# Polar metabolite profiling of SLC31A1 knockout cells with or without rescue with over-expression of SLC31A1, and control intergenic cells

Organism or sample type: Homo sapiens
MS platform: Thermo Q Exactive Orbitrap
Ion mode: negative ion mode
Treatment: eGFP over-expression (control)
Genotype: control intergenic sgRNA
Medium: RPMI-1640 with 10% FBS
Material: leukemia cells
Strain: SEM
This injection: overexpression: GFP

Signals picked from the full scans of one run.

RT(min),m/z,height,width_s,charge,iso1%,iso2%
3.15,173.083,7.3e6,6,-,-,-
3.15,122.036,7.1e6,6,-,-,-
3.15,187.063,7.1e6,6,-,-,-
3.15,144.057,7.1e6,6,-,-,-
3.15,200.094,7.0e6,6,-,-,-
3.15,149.998,6.8e6,74,-,-,-
3.15,136.052,6.7e6,6,-,-,-
3.15,162.067,6.5e6,6,-,-,-
3.15,228.089,6.3e6,3,-,-,-
3.15,201.078,6.2e6,6,-,-,-
3.15,214.074,6.2e6,6,-,-,-
3.15,216.089,6.2e6,6,-,-,-
3.15,225.090,5.9e6,3,-,-,-
3.15,146.073,5.8e6,6,-,-,-
3.15,160.052,5.7e6,6,-,-,-
3.15,202.074,5.3e6,6,-,-,-
3.15,212.094,5.3e6,6,-,-,-
3.15,183.068,5.3e6,6,-,-,-
3.15,383.058,5.1e6,3,-,-,-
3.15,196.063,5.0e6,6,-,-,-
3.15,119.025,5.0e6,6,-,-,-
3.15,150.067,4.9e6,6,-,-,-
3.15,185.083,4.9e6,6,-,-,-
3.18,94.981,1.2e7,27,-,-,-
3.18,121.030,5.4e6,19,-,-,-
3.36,152.989,2.7e7,8,-,-,-
3.42,458.910,7.5e7,30,-,-,-
3.42,460.905,1.2e7,31,-,-,-
3.42,122.991,8.3e6,10,-,-,-
3.47,126.968,1.3e7,10,-,-,-
3.47,172.958,5.0e6,6,-,-,-
3.50,138.020,7.3e6,11,-,-,-
3.55,122.991,1.7e7,8,-,-,-
3.58,426.938,6.9e8,24,1,17,12
3.58,459.913,1.3e7,30,-,-,-
3.58,410.961,1.3e7,12,1,13,-
3.58,124.991,5.2e6,14,-,-,-
3.60,153.992,4.9e6,16,-,-,-
3.65,292.965,6.4e7,32,1,11,13
3.65,338.958,3.2e7,24,1,12,11
3.65,106.041,2.7e7,8,-,-,-
3.65,120.999,2.7e7,40,-,-,-
3.65,107.036,1.7e7,6,-,-,-
3.65,94.981,1.3e7,41,-,-,-
3.65,145.052,1.3e7,6,-,-,-
3.65,138.020,1.1e7,11,1,8,-
3.65,109.041,1.1e7,16,-,-,-
3.65,132.057,1.0e7,6,-,-,-
3.65,131.036,1.0e7,6,-,-,-
3.65,107.991,9.9e6,17,-,-,-
3.65,382.948,9.0e6,46,-,-,-
3.65,185.964,7.6e6,51,-,-,-
3.65,157.052,6.8e6,6,-,-,-
3.65,171.068,6.4e6,6,-,-,-
3.65,148.052,6.2e6,8,-,-,-
3.65,121.052,6.1e6,6,-,-,-
3.65,163.063,5.1e6,6,-,-,-
3.68,520.965,6.5e6,11,1,25,18
3.76,106.041,2.3e7,8,-,-,-
3.79,229.959,1.0e7,41,-,-,-
3.79,139.989,6.0e6,8,-,-,-
3.79,156.959,5.2e6,38,-,-,-
3.81,153.993,7.3e6,6,-,-,-
3.81,245.971,5.0e6,3,-,-,-
3.84,184.961,1.2e8,52,-,-,-
3.84,126.968,2.1e7,38,-,-,-
3.87,154.963,5.2e7,55,-,-,-
3.87,110.991,2.6e7,19,-,-,-
3.92,228.951,2.0e7,37,-,-,-
3.92,186.957,1.1e7,54,-,-,-
4.00,106.041,1.4e7,11,-,-,-
4.00,171.068,5.1e6,13,-,-,-
4.05,139.989,1.7e7,19,-,-,-
4.05,153.993,1.0e7,11,-,-,-
4.10,185.969,8.0e6,109,-,-,-
4.13,245.972,1.1e7,11,-,-,-
4.13,277.944,8.2e6,4,-,-,-
4.13,492.933,5.8e6,6,-,-,-
4.18,122.991,5.6e7,30,-,-,-
4.18,132.057,6.9e6,10,-,-,-
4.18,222.982,6.6e6,4,-,-,-
4.18,475.003,5.0e6,8,-,-,-
4.21,395.000,7.0e6,22,-,-,-
4.23,277.944,6.7e6,4,-,-,-
4.24,181.992,8.5e6,54,-,-,-
4.26,153.993,1.2e7,11,-,-,-
4.29,122.991,5.9e7,6,-,-,-
4.29,124.994,1.1e7,52,-,-,-
4.34,196.979,3.6e7,98,1,5,-
4.34,106.041,2.1e7,6,-,-,-
4.34,138.002,5.4e6,44,-,-,-
4.37,110.991,4.4e7,35,-,-,-
4.37,139.989,2.2e7,6,-,-,-
4.37,107.991,1.7e7,98,-,-,-
4.37,260.987,1.7e7,11,-,-,-
4.37,135.986,6.8e6,79,-,-,-
4.37,201.992,5.1e6,22,-,-,-
4.39,154.985,1.3e7,109,-,-,-
4.41,475.003,5.2e6,10,-,-,-
4.42,155.000,4.9e7,101,-,-,-
